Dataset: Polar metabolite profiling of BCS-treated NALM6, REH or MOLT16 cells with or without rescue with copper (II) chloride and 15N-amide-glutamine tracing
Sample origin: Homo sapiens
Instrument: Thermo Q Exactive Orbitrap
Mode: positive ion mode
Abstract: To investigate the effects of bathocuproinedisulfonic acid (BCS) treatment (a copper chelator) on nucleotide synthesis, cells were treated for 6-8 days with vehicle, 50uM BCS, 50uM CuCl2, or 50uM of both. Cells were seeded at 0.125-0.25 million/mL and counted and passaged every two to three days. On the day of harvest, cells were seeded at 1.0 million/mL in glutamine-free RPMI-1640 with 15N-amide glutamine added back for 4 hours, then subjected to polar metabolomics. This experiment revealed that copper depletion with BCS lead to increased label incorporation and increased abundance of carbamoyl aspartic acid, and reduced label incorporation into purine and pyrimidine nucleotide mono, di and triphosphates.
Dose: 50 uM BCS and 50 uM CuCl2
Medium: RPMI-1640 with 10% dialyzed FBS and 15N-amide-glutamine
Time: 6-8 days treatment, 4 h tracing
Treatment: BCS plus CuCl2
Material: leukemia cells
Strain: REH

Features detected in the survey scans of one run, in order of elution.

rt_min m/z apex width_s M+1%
14.70 88.076 6.6e5 17 -
14.70 175.125 2.3e5 21 -
14.70 83.060 2.2e5 149 -
14.70 116.071 2.2e5 33 -
14.70 175.059 1.1e5 18 -
14.70 175.131 8.9e4 35 -
14.70 452.102 8.6e4 26 -
14.70 256.175 8.1e4 318 -
14.72 176.117 9.1e5 27 6
14.72 128.954 6.2e5 41 -
14.72 138.106 2.3e5 21 -
14.72 187.132 1.1e5 27 -
14.75 167.104 2.1e5 26 -
14.75 185.119 1.9e5 24 -
14.75 151.097 9.2e4 455 -
14.77 175.181 1.1e5 9 -
14.80 309.226 1.2e5 504 -
14.82 212.165 1.8e5 560 -
14.90 175.129 2.2e5 36 -
14.90 521.064 2.0e5 23 24
14.90 184.181 1.5e5 501 -
14.93 709.931 1.6e5 12 -
14.95 185.137 1.0e5 24 -
14.98 102.055 4.7e5 41 6
15.16 159.077 1.3e5 38 -
15.18 100.087 7.5e4 120 -
15.21 143.154 8.9e4 418 -
15.23 128.954 8.1e5 37 -
15.34 218.186 6.9e5 123 12
15.44 403.042 7.8e4 19 -
15.49 120.066 4.1e5 63 -
15.69 120.066 3.9e5 172 -
15.72 230.027 7.5e4 193 -
15.82 456.937 4.5e5 23 16
15.85 478.919 9.7e4 22 -
15.85 450.929 7.3e4 22 -
15.85 472.911 7.2e4 22 -
15.87 434.955 1.8e5 22 16
15.90 429.999 2.5e5 23 17
15.98 89.071 1.1e5 401 -
16.13 207.098 9.8e4 39 -
16.13 129.066 9.7e4 66 -
16.16 147.077 1.1e5 66 -
16.21 115.123 1.3e5 502 -
16.44 798.994 2.0e5 29 34
16.49 396.914 9.8e4 252 -
16.52 236.124 7.2e5 34 9
16.52 206.114 3.5e5 36 12
16.54 327.007 1.3e5 427 -
16.54 244.932 9.4e4 250 -
16.67 172.133 2.6e5 536 -
16.70 230.175 8.0e4 455 -
16.80 400.886 1.2e5 235 -
16.83 382.875 8.0e4 231 -
16.93 90.091 8.1e4 449 -
16.96 315.173 1.5e5 331 -
17.03 304.898 1.1e5 236 -
17.06 162.088 1.1e5 48 -
17.08 276.195 1.6e5 511 -
17.08 289.247 1.6e5 108 -
17.29 177.087 2.0e5 34 -
17.29 420.999 8.2e4 20 -
17.32 88.076 6.9e5 230 -
17.47 145.061 7.5e4 37 -
17.52 280.982 7.6e4 219 -
17.55 164.103 7.5e5 57 -
17.57 180.045 7.9e4 355 -
17.60 375.936 1.9e5 193 -
17.63 256.983 8.5e4 190 -
17.68 311.944 8.7e4 161 -
17.75 278.902 8.1e4 222 -
17.78 378.899 1.1e5 187 -
17.83 351.936 2.2e5 165 -
17.83 198.001 9.3e4 182 -
17.88 452.880 1.5e5 158 -
17.88 322.909 1.3e5 234 -
17.88 302.242 8.2e4 77 -
17.94 97.991 7.9e4 416 -
17.96 165.080 1.1e5 23 -
17.99 165.094 9.8e4 32 -
18.01 274.993 1.1e5 162 -
18.01 269.060 8.0e4 32 -
18.04 166.085 9.3e4 36 -
18.06 122.006 7.4e4 219 -
18.09 165.081 1.0e5 29 -
18.14 135.077 1.9e5 31 -
18.14 438.840 1.1e5 90 -
18.17 297.959 1.6e5 153 -
18.17 221.017 9.2e4 230 -
18.19 161.050 1.2e5 187 -
18.19 440.942 1.2e5 36 -
18.32 418.892 8.1e4 121 -
18.37 119.040 8.5e4 172 -
18.45 374.902 3.6e5 147 17
18.48 197.017 1.4e5 192 -
18.48 273.959 9.8e4 158 -
18.53 143.040 3.3e5 247 -
18.53 422.866 9.2e4 79 -
18.58 266.914 8.0e4 49 -
18.61 296.925 1.9e5 59 -
18.63 186.944 2.6e5 53 14
18.63 202.934 9.8e4 20 -
18.66 226.936 1.8e5 22 -
18.66 362.897 1.1e5 15 -
18.66 268.893 9.4e4 15 -
18.66 356.854 8.7e4 11 -
18.66 218.949 8.5e4 38 -
18.68 290.883 1.3e5 12 -
18.68 398.871 9.8e4 9 -
18.68 396.847 7.2e4 15 -
18.71 570.808 7.3e4 8 -
18.76 329.004 1.2e5 424 -
18.78 237.163 9.6e4 371 -
18.78 393.289 7.6e4 459 -
18.81 228.232 9.1e4 425 -
18.83 331.207 1.1e5 7 -
18.83 89.107 7.6e4 18 -
18.86 168.938 1.4e5 6 -
18.86 418.960 1.2e5 7 -
18.86 312.906 1.2e5 6 -
18.86 175.090 9.1e4 263 -
18.86 242.175 8.9e4 452 -
18.88 433.330 1.4e5 327 -
18.88 186.912 1.4e5 10 -
18.88 88.022 1.2e5 511 -
18.88 206.943 7.8e4 9 -
18.91 290.883 1.6e5 13 -
18.91 484.895 1.6e5 13 -
18.91 72.081 1.1e5 50 -
18.93 128.966 3.0e5 14 -
18.93 128.937 3.0e5 17 -
18.93 234.076 2.3e5 20 -
18.93 162.953 1.3e5 10 -
18.93 77.642 1.2e5 29 -
18.95 135.081 6.9e5 339 -
18.95 84.964 5.3e5 9 -
18.95 398.839 3.3e5 26 -
18.95 286.927 2.5e5 44 -
18.95 827.739 2.1e5 10 -
18.98 937.774 8.8e5 22 -
18.98 128.945 7.2e5 20 -
18.98 497.856 7.1e5 16 -
18.98 169.949 7.0e5 29 -
18.98 466.855 5.0e5 25 -
18.98 855.758 4.4e5 13 -
18.98 169.980 3.5e5 32 -
18.98 292.907 2.6e5 15 -
18.98 519.821 2.3e5 7 -
18.98 70.753 1.7e5 22 -
19.00 605.791 9.0e5 20 -
19.00 886.760 7.6e5 17 -
19.00 593.831 6.5e5 26 -
19.00 292.875 6.0e5 29 -
19.00 659.775 5.5e5 13 -
19.00 274.922 5.0e5 12 -
19.00 477.845 4.9e5 22 -
19.00 695.845 4.1e5 22 -
19.00 466.886 3.8e5 25 -
19.00 831.809 3.2e5 16 -
19.00 77.643 2.5e5 22 -
19.00 226.905 2.4e5 38 -
19.00 193.131 2.3e5 26 -
19.00 91.420 1.8e5 14 -
19.00 215.223 1.7e5 78 -
19.00 107.641 1.5e5 9 -
19.03 550.839 9.1e5 23 -
19.03 687.796 8.2e5 19 -
19.03 615.810 6.0e5 22 38
19.03 699.791 5.6e5 20 49
19.03 897.753 5.0e5 22 -
19.03 728.319 4.9e5 17 -
19.03 656.830 4.8e5 16 -
19.03 739.310 4.7e5 13 -
19.03 104.008 4.2e5 23 -
19.03 128.971 4.1e5 16 -
19.03 981.735 3.9e5 16 -
19.03 708.307 3.7e5 19 -
19.03 709.779 3.7e5 28 -
19.03 526.832 3.6e5 28 -
19.03 972.715 3.5e5 23 -
19.03 718.829 3.4e5 23 -
19.03 266.172 3.2e5 65 -
19.03 711.751 3.2e5 28 -
19.03 751.768 2.9e5 29 -
19.03 789.815 2.7e5 23 -
19.03 74.060 1.3e5 41 -
19.05 959.752 8.3e5 22 -
19.05 274.924 7.6e5 23 -
19.05 128.963 6.1e5 26 -
19.05 340.859 6.1e5 28 -
19.05 398.883 5.7e5 25 -
19.05 969.773 5.3e5 22 -
19.05 340.863 4.8e5 16 -
19.05 572.804 4.7e5 23 -
19.05 980.264 4.6e5 17 -
19.05 854.288 4.5e5 23 -
19.05 274.889 3.9e5 26 -
19.05 655.328 3.6e5 20 -
19.05 697.316 3.3e5 22 -
19.05 889.742 3.1e5 13 -
19.05 678.763 3.1e5 23 -
19.05 311.218 2.8e5 23 -
19.05 316.919 2.8e5 19 -
19.05 248.930 2.7e5 16 -
19.05 801.308 2.5e5 19 -
19.05 447.346 2.4e5 20 -
19.05 843.297 2.3e5 22 -
19.05 455.863 2.3e5 19 -
19.05 274.789 2.3e5 26 -
19.05 815.745 1.9e5 16 -
19.05 80.085 1.6e5 20 -
19.05 75.199 1.5e5 20 -
19.08 729.789 6.9e5 17 -
19.08 862.806 6.3e5 28 -
19.08 866.753 6.1e5 23 -
19.08 771.777 6.0e5 12 -
19.08 656.800 5.8e5 22 -
19.08 813.772 5.8e5 16 -
19.08 970.740 5.5e5 10 -
19.08 870.696 4.6e5 23 -
19.08 740.781 4.5e5 14 -
19.08 823.292 4.1e5 20 134
19.08 908.743 4.0e5 22 -
19.08 594.832 3.8e5 19 -
19.08 666.320 3.8e5 17 -
19.08 528.888 3.7e5 20 -
19.08 812.301 3.3e5 23 -
19.08 781.298 3.3e5 20 -
19.08 425.286 2.9e5 38 -
19.08 949.261 2.8e5 25 -
19.08 288.195 2.1e5 22 -
19.08 72.757 1.6e5 16 -
19.08 79.646 1.6e5 23 -
19.08 77.204 1.4e5 20 -
19.10 435.854 9.3e5 16 -
19.10 926.782 7.2e5 19 -
19.10 590.855 7.0e5 17 -
19.10 802.779 7.0e5 20 -
19.10 946.787 6.7e5 23 -
19.10 84.963 6.7e5 10 -
19.10 559.854 6.4e5 22 -
19.10 528.856 5.9e5 25 -
19.10 583.810 5.5e5 19 -
19.10 582.338 4.5e5 13 -
19.10 332.868 4.3e5 30 -
19.10 675.334 4.3e5 20 -
19.10 824.762 4.1e5 17 -
19.10 663.845 4.0e5 25 -
19.10 82.026 3.8e5 28 -
19.10 705.834 3.8e5 20 -
19.10 717.327 3.8e5 19 -
19.10 865.280 3.8e5 14 -
19.10 747.826 3.8e5 25 -
19.10 72.758 3.5e5 20 -
19.10 79.647 3.5e5 20 -
19.10 792.288 3.1e5 20 -
19.10 73.196 3.1e5 16 -
19.10 593.330 3.1e5 17 -
19.10 70.754 2.9e5 23 -
19.10 378.878 2.7e5 41 -
19.10 602.349 2.7e5 17 119
19.10 82.089 2.7e5 20 -
19.10 413.265 2.6e5 39 -
19.10 105.042 2.5e5 23 -
19.10 100.752 2.0e5 13 -
19.10 82.089 1.2e5 19 -
19.12 466.840 9.3e5 23 -
19.12 979.762 9.3e5 19 -
19.12 718.798 8.9e5 17 -
19.12 603.819 8.4e5 22 -
19.12 645.808 6.9e5 17 -
19.12 848.713 6.4e5 12 -
19.12 442.899 6.3e5 20 -
19.12 170.950 5.9e5 32 -
19.12 896.282 5.0e5 14 -
19.12 686.325 4.9e5 7 54
19.12 624.327 4.1e5 22 -
19.12 644.337 3.8e5 26 -
19.12 877.743 3.7e5 12 -
19.12 728.819 3.7e5 12 -
19.12 106.972 3.6e5 13 -
19.12 613.336 3.5e5 22 -
19.12 793.760 3.4e5 17 -
19.12 834.283 3.3e5 20 -
19.12 75.200 3.2e5 23 -
19.12 621.852 2.9e5 19 -
19.12 542.322 2.3e5 13 -
19.12 938.776 2.3e5 16 -
19.12 660.777 2.3e5 16 -
19.12 540.349 2.3e5 13 -
19.15 274.897 8.9e5 26 -
19.15 917.765 8.6e5 17 -
19.15 910.718 6.7e5 20 -
19.15 954.679 6.2e5 26 -
19.15 667.791 5.7e5 28 -
19.15 625.784 5.6e5 10 -
19.15 939.747 4.3e5 20 -
19.15 168.954 4.2e5 23 -
19.15 633.345 3.1e5 20 -
19.15 907.274 2.9e5 28 -
19.15 805.758 2.5e5 13 -
19.15 88.978 2.4e5 14 -
19.15 509.347 2.4e5 10 -
19.15 484.895 2.3e5 32 -
19.15 358.879 2.3e5 17 -
19.15 294.872 2.0e5 35 -
19.15 438.831 1.9e5 16 -
19.15 136.062 1.8e5 20 -
19.15 73.195 1.2e5 19 -
19.15 86.974 1.2e5 17 -
19.17 932.701 7.6e5 20 -
19.17 413.858 6.9e5 22 -
19.17 938.276 5.1e5 20 -
19.17 531.833 4.6e5 25 -
19.17 393.862 4.2e5 30 -
19.17 70.315 3.2e5 25 -
19.17 949.760 3.1e5 7 -
19.17 209.973 2.8e5 29 -
19.17 111.055 2.6e5 17 -
19.17 666.820 2.3e5 17 -
19.17 700.764 2.1e5 17 -
19.17 418.871 1.7e5 17 -
19.17 70.315 1.6e5 29 -
19.20 128.916 8.8e5 14 -
19.20 594.802 6.5e5 22 -
19.20 84.964 6.1e5 15 -
19.20 128.968 5.1e5 16 -
19.20 770.306 4.6e5 28 -
19.20 113.107 4.0e5 532 -
19.20 593.806 3.9e5 22 -
19.20 510.851 3.0e5 26 -
19.20 761.789 2.9e5 28 -
19.20 133.079 2.8e5 49 -
19.20 721.774 2.7e5 23 -
19.20 976.662 2.1e5 25 -
19.20 85.219 1.9e5 28 -
19.20 141.139 1.7e5 51 -
19.20 261.130 1.5e5 28 -
19.22 739.811 5.2e5 20 -
19.22 572.850 3.5e5 28 -
19.22 203.223 2.6e5 92 -
19.22 235.013 2.4e5 26 -
19.22 98.310 2.1e5 23 -
19.22 123.055 1.7e5 49 -
19.24 129.139 4.7e5 131 -
19.24 279.158 2.9e5 12 -
19.24 750.295 2.9e5 19 -
19.24 280.135 1.2e5 49 -
19.27 128.941 3.6e5 28 -
19.27 237.163 1.4e5 45 -
19.29 128.972 3.1e5 25 -
19.29 179.064 2.6e5 15 -
19.29 200.184 1.8e5 12 -
19.32 112.112 1.1e5 29 -
19.34 234.901 2.4e5 9 -
19.34 170.097 2.2e5 45 -
19.34 292.907 1.8e5 21 -
19.34 163.112 1.8e5 42 -
19.34 214.090 1.8e5 51 -
19.34 206.943 1.6e5 15 -
19.34 148.061 1.3e5 42 -
19.34 273.166 1.3e5 16 -
19.37 88.076 6.8e5 59 -
19.37 226.936 1.9e5 21 -
19.37 329.004 1.7e5 17 -
19.37 217.104 1.3e5 21 -
19.37 88.022 1.3e5 48 -
19.39 184.181 1.1e5 39 -
19.39 89.107 8.8e4 6 -
19.39 89.071 8.6e4 30 -
19.41 180.964 4.4e5 31 -
19.41 147.169 1.6e5 16 -
19.41 288.195 1.6e5 40 -
19.41 296.130 1.6e5 40 -
19.41 970.742 1.5e5 12 -
19.41 173.201 1.2e5 16 -
19.41 162.953 1.2e5 18 -
19.41 189.196 1.2e5 40 -
19.41 352.898 7.8e4 12 -
19.44 119.086 5.3e5 354 -
19.44 174.128 2.0e5 52 -
19.44 234.076 2.0e5 28 -
19.44 398.871 1.1e5 7 -
19.44 120.066 9.2e4 43 -
19.44 139.050 8.6e4 31 -
19.44 157.134 8.6e4 38 -
19.44 313.142 7.7e4 38 -
19.44 290.268 7.3e4 35 -
19.46 172.141 9.3e4 40 -
19.46 155.082 9.1e4 33 -
19.49 140.972 4.4e5 41 -
19.49 144.982 1.3e5 42 -
19.49 709.779 1.2e5 10 -
19.49 180.087 7.6e4 33 -
19.51 195.123 1.4e5 45 -
19.51 415.008 9.0e4 36 -
19.51 162.076 8.2e4 32 -
19.51 317.191 7.3e4 21 -
19.54 290.239 1.2e5 38 -
19.54 141.066 8.7e4 35 -
